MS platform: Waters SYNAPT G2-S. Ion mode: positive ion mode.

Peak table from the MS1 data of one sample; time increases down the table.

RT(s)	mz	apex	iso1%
5	83.996	1.2e2	-
6	82.997	1.0e2	-
6	384.552	2.0e2	-
7	281.093	1.8e2	-
8	301.065	6.6e1	-
8	171.146	2.4e2	-
8	140.090	1.0e2	-
9	177.122	3.2e2	-
9	102.966	1.8e2	-
9	179.043	6.5e1	-
9	161.091	1.8e2	-
9	122.057	1.1e2	-
10	126.019	1.7e2	-
10	170.091	1.2e2	-
10	139.999	3.1e2	-
10	384.557	1.5e2	-
10	132.098	1.1e2	-
10	768.099	2.9e2	-
10	187.122	1.8e2	-
11	139.045	1.4e2	-
11	142.032	8.3e1	-
12	128.950	2.0e2	-
12	170.125	1.1e2	-
12	122.058	6.1e1	-
12	183.109	3.0e2	-
12	385.054	1.4e2	-
13	159.054	1.9e2	-
15	183.107	3.2e2	-
15	384.554	2.1e2	-
15	450.006	1.5e2	-
15	136.927	1.5e2	-
15	142.029	1.1e2	-
16	261.119	1.7e2	-
16	157.039	3.9e2	-
16	171.144	3.0e2	-
16	170.091	1.7e2	-
17	197.125	1.4e2	-
17	101.006	1.3e2	-
19	128.080	1.1e2	-
19	429.029	1.7e2	-
19	128.952	1.3e2	-
19	261.120	9.6e1	-
19	122.057	1.8e2	-
19	214.949	1.2e2	-
20	385.051	6.3e1	-
20	183.109	3.1e2	-
20	170.123	1.8e2	-
21	150.111	2.8e2	-
21	199.177	1.7e2	-
21	197.124	1.7e2	-
21	125.022	1.1e2	-
21	769.101	1.0e2	-
22	82.996	3.9e2	-
22	281.091	1.3e2	-
22	187.122	1.2e2	-
22	126.074	1.1e2	-
22	149.019	3.0e2	-
22	183.107	3.5e2	-
23	790.088	1.4e2	-
24	156.073	1.3e2	-
24	768.099	2.2e2	-
24	159.055	1.6e2	-
24	195.117	1.5e2	-
24	91.052	8.2e1	-
24	105.031	7.0e1	-
24	111.089	2.8e2	-
24	413.259	8.2e1	-
25	150.108	3.7e2	-
25	219.050	1.6e2	-
25	101.006	1.4e2	-
25	179.101	1.4e2	-
25	281.093	8.9e1	-
25	182.185	2.0e2	-
25	256.957	1.8e2	-
25	112.073	1.2e2	-
25	197.123	1.2e2	-
25	128.950	2.2e2	-
26	126.020	1.3e2	-
26	84.993	9.4e1	-
27	171.143	3.1e2	-
28	161.092	1.7e2	-
28	142.031	7.6e1	-
28	139.999	2.3e2	-
28	214.947	8.6e1	-
29	170.124	8.2e1	-
29	99.976	1.3e2	-
29	429.031	7.2e1	-
30	102.965	1.5e2	-
30	365.095	9.3e1	-
30	136.060	4.2e2	-
30	124.022	3.4e2	-
30	150.107	2.6e2	-
30	177.122	2.3e2	-
31	175.046	8.0e1	-
31	384.552	1.9e2	-
31	157.971	9.6e1	-
32	150.110	2.8e2	-
32	768.096	2.7e2	-
32	219.051	2.3e2	-
32	429.226	7.9e1	-
